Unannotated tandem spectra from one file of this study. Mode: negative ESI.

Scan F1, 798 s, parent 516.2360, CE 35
m/z,int
374.1230,999
231.0152,516
330.1292,366
271.0503,290
245.0323,121
375.1266,102
437.0020,66
331.1324,43
232.0186,41
471.1588,40

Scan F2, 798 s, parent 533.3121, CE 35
m/z,int
255.1617,999
256.1655,72
454.1043,55
359.0748,49

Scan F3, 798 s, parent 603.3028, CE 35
m/z,int
427.2538,999
428.2575,152
585.2892,131
541.2957,75
545.2908,52
252.9986,51

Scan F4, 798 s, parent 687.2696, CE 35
m/z,int
641.1350,999
642.1225,242

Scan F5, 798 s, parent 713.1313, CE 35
m/z,int
254.8562,999
614.7022,79

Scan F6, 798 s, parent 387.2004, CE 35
m/z,int
369.1874,999
307.0698,463
327.1731,336
189.0016,239
210.9855,221
243.9948,154
113.0324,147
265.1671,142
175.0387,140
370.1909,124
370.0335,116
193.0510,115
157.0265,115
162.8518,109

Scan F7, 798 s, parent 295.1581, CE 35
m/z,int
253.1430,999
254.1468,95
215.0551,69
124.0518,54

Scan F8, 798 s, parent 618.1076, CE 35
m/z,int
582.1297,999
583.1327,185

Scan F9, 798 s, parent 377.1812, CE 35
m/z,int
201.1325,999
359.1687,380
243.0056,252
113.0353,232
175.0416,226
315.1748,215
193.0538,97
202.1360,82
331.0869,59
289.0154,57
333.1867,53
183.1203,50
157.0293,49
245.0592,49

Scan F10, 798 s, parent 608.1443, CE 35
m/z,int
564.1175,999
520.0914,260
565.1205,157
476.0651,67
521.0945,41

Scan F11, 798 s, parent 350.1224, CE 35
m/z,int
175.0421,999
113.0358,799
193.0544,162
270.0706,127
231.0195,116
220.9801,101
281.1418,99
306.0973,85
131.0481,72
332.1097,54
174.0733,51
198.9452,42

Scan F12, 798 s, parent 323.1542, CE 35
m/z,int
255.1598,999
256.1636,108

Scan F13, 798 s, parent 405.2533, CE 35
m/z,int
387.2402,999
229.2043,389
345.2259,192
388.2438,152
175.0430,93
157.0308,93
359.1111,58
189.0059,45
230.2077,45
287.2153,41

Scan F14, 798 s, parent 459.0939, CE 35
m/z,int
283.0608,999
390.8307,314
175.0244,245
390.7708,135
430.7631,129
284.0642,116
338.8159,95
299.8891,79
360.8166,69
326.8239,66
216.9087,58
413.0303,46
218.9045,42
362.9542,42

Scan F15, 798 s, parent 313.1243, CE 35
m/z,int
255.1596,999
256.1633,101
295.1952,44

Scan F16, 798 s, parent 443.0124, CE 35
m/z,int
189.0013,999
231.0160,290
190.0051,46

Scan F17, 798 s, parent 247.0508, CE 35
m/z,int
167.0859,999
217.0370,634
203.0200,187
189.0031,119
79.9636,104
168.0894,90
139.0520,90
96.9680,74
165.0701,54
218.0406,47
157.0643,46

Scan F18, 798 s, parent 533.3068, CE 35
m/z,int
255.1557,999
256.1595,86

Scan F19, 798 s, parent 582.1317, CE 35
m/z,int
503.1349,999
539.1114,400
504.1379,165
494.0776,130
477.0748,64
540.1149,57

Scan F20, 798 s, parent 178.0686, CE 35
m/z,int
134.0952,999

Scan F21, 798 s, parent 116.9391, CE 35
m/z,int
73.0358,999
74.0311,314
99.0175,298
98.0331,160
71.0560,134
59.0186,104

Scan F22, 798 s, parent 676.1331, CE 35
m/z,int
608.1439,999
609.1466,196

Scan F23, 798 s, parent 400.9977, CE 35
m/z,int
189.0015,999
190.0054,52

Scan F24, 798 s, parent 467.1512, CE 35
m/z,int
189.0006,999
190.0042,48

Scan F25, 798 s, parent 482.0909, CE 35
m/z,int
307.0154,999
308.0187,87
385.1109,60

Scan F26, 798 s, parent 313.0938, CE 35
m/z,int
255.1346,999
256.1381,101
295.1662,44

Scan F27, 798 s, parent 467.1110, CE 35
m/z,int
188.9857,999
189.9893,42

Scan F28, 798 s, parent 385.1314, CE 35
m/z,int
339.1209,999
340.1245,117

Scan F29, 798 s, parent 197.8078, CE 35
m/z,int
152.8945,999
116.9284,880
153.9022,344
182.0225,328
118.0293,323
162.8385,300
135.9014,282
153.0915,272
154.0616,190
154.8950,182
117.9282,130
160.8414,112
183.0153,108
140.0459,96

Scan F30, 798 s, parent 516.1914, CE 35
m/z,int
374.0910,999
230.9963,552
330.1011,386
271.0277,271
245.0120,124
471.1180,108
375.0941,93
437.0214,54
436.9638,47

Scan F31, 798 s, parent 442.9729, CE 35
m/z,int
188.9857,999
230.9963,290
189.9892,42

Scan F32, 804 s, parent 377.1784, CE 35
m/z,int
201.1292,999
175.0383,445
359.1653,440
113.0318,367
247.0486,258
297.0545,250
315.1714,219
348.1895,178
359.0998,150
268.9258,136
297.0330,131
193.0505,123
331.0087,117
264.1128,115

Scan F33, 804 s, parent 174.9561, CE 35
m/z,int
146.9579,999

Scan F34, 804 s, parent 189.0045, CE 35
m/z,int
109.0658,999

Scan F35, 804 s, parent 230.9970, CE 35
m/z,int
151.0187,999
186.9554,191

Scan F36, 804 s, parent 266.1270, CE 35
m/z,int
124.0169,999
222.1315,434
234.0973,245
219.8640,187
145.0734,186
106.9887,142
241.0601,125
249.1466,107
127.0610,68
248.1115,68
223.1530,60
220.9703,60
223.1352,49
238.9061,47

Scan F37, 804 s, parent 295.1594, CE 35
m/z,int
253.0378,999
254.0099,105

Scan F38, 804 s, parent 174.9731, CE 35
m/z,int
146.9753,999

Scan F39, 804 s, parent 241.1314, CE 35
m/z,int
197.1370,999
181.1041,794
223.1187,450
179.1247,347
198.1405,111
182.1076,83
224.1224,52

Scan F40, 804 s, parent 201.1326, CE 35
m/z,int
183.1200,999
139.1260,130
184.1235,77
155.1225,52

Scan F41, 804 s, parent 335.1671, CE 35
m/z,int
317.1542,999
159.1176,969
273.1604,587
113.0350,524
175.0413,245
157.0292,225
249.0134,201
275.1398,113
153.0701,103
320.0509,100
139.0170,96
291.1723,92
129.0317,90
255.1115,83

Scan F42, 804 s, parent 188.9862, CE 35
m/z,int
109.0369,999

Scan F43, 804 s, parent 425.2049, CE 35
m/z,int
249.1553,999
367.1358,365
365.1774,319
379.1157,163
357.1484,126
250.1594,124
175.0386,117
249.0984,105
157.0264,79
288.9358,64
189.0015,57

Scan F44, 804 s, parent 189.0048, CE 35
m/z,int
109.0047,999

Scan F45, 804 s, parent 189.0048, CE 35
m/z,int
109.0490,999

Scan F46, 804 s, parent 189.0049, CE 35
m/z,int
109.0561,999

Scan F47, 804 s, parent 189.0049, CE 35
m/z,int
109.0201,999

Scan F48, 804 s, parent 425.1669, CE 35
m/z,int
249.1336,999
379.0815,544
288.9103,465
356.8981,264
356.8297,240
365.1442,228
357.1174,209
175.0239,143
188.9853,93
380.0851,87
250.1371,84
157.0131,79
161.0444,75
367.1033,62

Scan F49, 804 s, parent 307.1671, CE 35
m/z,int
113.0327,999
289.1541,588
210.9859,535
157.0267,470
247.0493,447
247.1398,360
263.8889,347
289.1315,318
129.0290,283
124.0166,282
231.1433,280
175.0390,272
271.1419,258
112.0247,188

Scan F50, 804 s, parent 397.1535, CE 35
m/z,int
221.0683,999
339.1994,707
175.0431,574
333.1887,526
113.0368,426
221.1041,287
317.0053,241
187.0265,223
379.1396,216
333.1075,126
222.0716,116
295.1690,112
193.0551,108
342.9531,107

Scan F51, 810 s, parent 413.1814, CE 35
m/z,int
175.0380,999
353.1578,370
193.0504,163
113.0316,155
368.1932,141
193.1385,131
237.1318,87
395.1680,83
131.0439,60
345.1161,58
354.1625,55
237.0953,54
176.0412,45
345.1830,43

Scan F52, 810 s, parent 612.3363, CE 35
m/z,int
568.3086,999
569.3116,210
511.2871,84
212.0018,69
493.2762,41

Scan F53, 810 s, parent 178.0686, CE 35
m/z,int
134.0043,999

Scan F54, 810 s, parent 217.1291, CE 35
m/z,int
157.1019,999
199.1166,430
155.1225,286
158.1055,64
137.0375,54

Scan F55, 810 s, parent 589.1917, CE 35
m/z,int
521.2025,999
543.1844,375
522.2058,219
520.7894,105
544.1880,59
554.1660,57

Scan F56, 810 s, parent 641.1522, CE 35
m/z,int
521.2023,999
522.2056,207

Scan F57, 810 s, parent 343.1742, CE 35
m/z,int
193.0552,999
113.0366,142
131.0489,74
175.0429,70
252.8550,48
201.1338,43
300.2481,43

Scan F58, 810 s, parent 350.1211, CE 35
m/z,int
175.0413,999
113.0350,772
193.0531,279
131.0473,81
174.0723,58
332.1083,53
176.0448,47

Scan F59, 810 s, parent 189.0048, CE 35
m/z,int
108.9759,999

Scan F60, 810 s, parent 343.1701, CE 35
m/z,int
193.0511,999
325.1569,485
113.0324,293
300.2438,239
201.1297,223
284.0785,133
167.1209,119
175.0388,113
217.1051,97
157.0264,85
299.0847,77
274.9578,70
188.0870,70
253.0003,67
